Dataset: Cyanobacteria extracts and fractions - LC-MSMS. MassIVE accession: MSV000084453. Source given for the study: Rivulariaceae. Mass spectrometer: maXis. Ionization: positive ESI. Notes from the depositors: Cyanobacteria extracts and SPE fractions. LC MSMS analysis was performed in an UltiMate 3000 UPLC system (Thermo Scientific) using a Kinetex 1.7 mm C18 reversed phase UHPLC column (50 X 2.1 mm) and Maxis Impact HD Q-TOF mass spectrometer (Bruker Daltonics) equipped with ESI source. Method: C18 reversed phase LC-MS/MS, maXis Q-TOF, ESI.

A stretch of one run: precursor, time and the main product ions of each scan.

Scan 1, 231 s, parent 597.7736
dominant, 60-100%: 505.2162, 505.7195. major, 25-60%: 506.2176, 597.7737. minor, 5-25%: 208.0764, 446.6776, 447.1786, 496.2098, 496.7217, 508.7305.

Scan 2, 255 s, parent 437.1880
dominant, 60-100%: 437.1896. trace, 0-5%: 152.9632, 192.9012, 224.9244, 303.1239.

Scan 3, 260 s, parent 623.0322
dominant, 60-100%: 540.0037, 623.0311. major, 25-60%: 477.9843, 558.0148. minor, 5-25%: 331.9439, 393.9636, 413.9698, 415.9658, 455.9826, 475.9886.

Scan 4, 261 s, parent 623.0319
dominant, 60-100%: 540.0036, 623.0321. major, 25-60%: 477.9852, 558.0158. minor, 5-25%: 331.9432, 393.9635, 413.9703, 415.9666, 455.9824, 475.9882.

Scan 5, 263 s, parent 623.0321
dominant, 60-100%: 540.0034, 623.0315. major, 25-60%: 477.9855, 558.0151. minor, 5-25%: 393.9632, 413.9703, 415.9646, 455.9832, 475.9904, 541.0054.

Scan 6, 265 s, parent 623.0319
dominant, 60-100%: 540.0037, 623.0320. major, 25-60%: 477.9849, 558.0155. minor, 5-25%: 331.9434, 393.9636, 413.9702, 415.9664, 455.9809, 475.9890.

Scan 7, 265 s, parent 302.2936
dominant, 60-100%: 302.2932. minor, 5-25%: 106.0585, 284.2829. trace, 0-5%: 88.0452, 145.0763, 159.0936, 285.2842.

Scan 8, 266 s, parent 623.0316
dominant, 60-100%: 540.0038, 623.0317. major, 25-60%: 477.9850, 558.0153. minor, 5-25%: 331.9435, 393.9632, 413.9709, 415.9669, 455.9825, 475.9905.

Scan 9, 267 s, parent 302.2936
dominant, 60-100%: 302.2932. minor, 5-25%: 84.9297, 106.0581, 284.2818. trace, 0-5%: 157.0778, 170.0809, 177.1067, 256.2625, 260.9020.

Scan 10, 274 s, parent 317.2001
dominant, 60-100%: 225.0268. major, 25-60%: 133.0765, 207.0133, 223.0454, 226.0251. minor, 5-25%: 105.0413, 135.0549, 159.0961, 175.0919, 227.0164.

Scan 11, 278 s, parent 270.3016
dominant, 60-100%: 270.3016. major, 25-60%: 186.2024. trace, 0-5%: 81.0397, 84.9296, 102.1009, 114.1029, 130.9791, 131.0623, 174.8787, 187.2047.

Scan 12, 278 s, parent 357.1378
dominant, 60-100%: 357.1394. minor, 5-25%: 91.0239, 206.9129. trace, 0-5%: 162.8966, 305.0526, 332.1847, 355.1791.

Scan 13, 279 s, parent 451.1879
dominant, 60-100%: 405.1549, 423.1673. major, 25-60%: 387.1448. minor, 5-25%: 351.1229, 369.1304, 406.1625, 421.1336, 424.1696, 426.1375, 444.1426.

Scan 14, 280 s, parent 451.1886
dominant, 60-100%: 405.1544, 423.1666. major, 25-60%: 387.1432. minor, 5-25%: 351.1171, 369.1356, 403.1184, 406.1598, 421.1253, 424.1670, 446.1829.

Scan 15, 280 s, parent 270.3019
dominant, 60-100%: 270.3019. major, 25-60%: 186.2017. trace, 0-5%: 84.9285, 100.0862, 102.1005, 184.1861, 185.1914, 187.2054, 188.9012.

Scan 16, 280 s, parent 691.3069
dominant, 60-100%: 357.1370. minor, 5-25%: 358.1395, 375.1490, 691.3036. trace, 0-5%: 359.1335, 376.1508.

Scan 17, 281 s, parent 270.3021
dominant, 60-100%: 270.3020. major, 25-60%: 186.2022. trace, 0-5%: 85.0725, 97.9633, 102.0991, 184.1871, 187.2041.

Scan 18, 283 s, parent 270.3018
dominant, 60-100%: 270.3015. major, 25-60%: 186.2026. minor, 5-25%: 187.2048. trace, 0-5%: 95.0554, 102.0984, 132.9040, 158.1682, 184.1858, 206.9085, 226.2381.

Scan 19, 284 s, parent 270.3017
dominant, 60-100%: 270.3022. major, 25-60%: 186.2033. trace, 0-5%: 102.0998, 158.1695, 184.1853, 185.1891, 187.2041, 206.9112, 214.8941, 254.2336.

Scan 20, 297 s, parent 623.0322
dominant, 60-100%: 540.0041, 623.0322. major, 25-60%: 477.9849, 558.0148. minor, 5-25%: 331.9420, 393.9641, 413.9702, 415.9650, 455.9836, 475.9886.

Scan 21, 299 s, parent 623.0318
dominant, 60-100%: 540.0034, 623.0317. major, 25-60%: 477.9851, 558.0158. minor, 5-25%: 331.9426, 393.9640, 413.9698, 455.9824, 475.9898, 541.0067.

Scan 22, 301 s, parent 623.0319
dominant, 60-100%: 540.0037, 623.0321. major, 25-60%: 477.9862, 558.0142. minor, 5-25%: 393.9618, 413.9708, 415.9644, 455.9814, 475.9897, 541.0073.

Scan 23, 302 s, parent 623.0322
dominant, 60-100%: 540.0042, 623.0320. major, 25-60%: 477.9857, 558.0153. minor, 5-25%: 331.9428, 393.9631, 413.9694, 415.9674, 455.9843, 475.9896.

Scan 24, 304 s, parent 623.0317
dominant, 60-100%: 540.0034, 623.0312. major, 25-60%: 477.9858, 558.0142. minor, 5-25%: 331.9446, 393.9635, 413.9706, 415.9661, 455.9811, 475.9887.

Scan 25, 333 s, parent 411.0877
dominant, 60-100%: 411.0865. trace, 0-5%: 206.9141.

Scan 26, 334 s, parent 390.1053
dominant, 60-100%: 225.0263. major, 25-60%: 207.0143, 223.0466, 226.0271, 299.0497. minor, 5-25%: 149.0219, 167.0348, 224.0478, 227.0241, 281.0380.

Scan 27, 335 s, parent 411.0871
dominant, 60-100%: 411.0875. trace, 0-5%: 130.9761, 162.9005, 206.9103, 225.0290, 282.9202, 294.3686.

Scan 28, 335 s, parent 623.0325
dominant, 60-100%: 540.0034, 623.0320. major, 25-60%: 477.9856, 558.0157. minor, 5-25%: 393.9628, 413.9713, 415.9662, 455.9832, 475.9888, 541.0065.

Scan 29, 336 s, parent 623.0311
dominant, 60-100%: 540.0038, 623.0310. major, 25-60%: 477.9841, 558.0147. minor, 5-25%: 331.9438, 393.9630, 413.9712, 415.9653, 455.9808, 475.9898.

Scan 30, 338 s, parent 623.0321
dominant, 60-100%: 540.0032, 623.0311. major, 25-60%: 477.9856, 558.0150. minor, 5-25%: 393.9633, 413.9705, 415.9669, 455.9832, 475.9893, 541.0073.
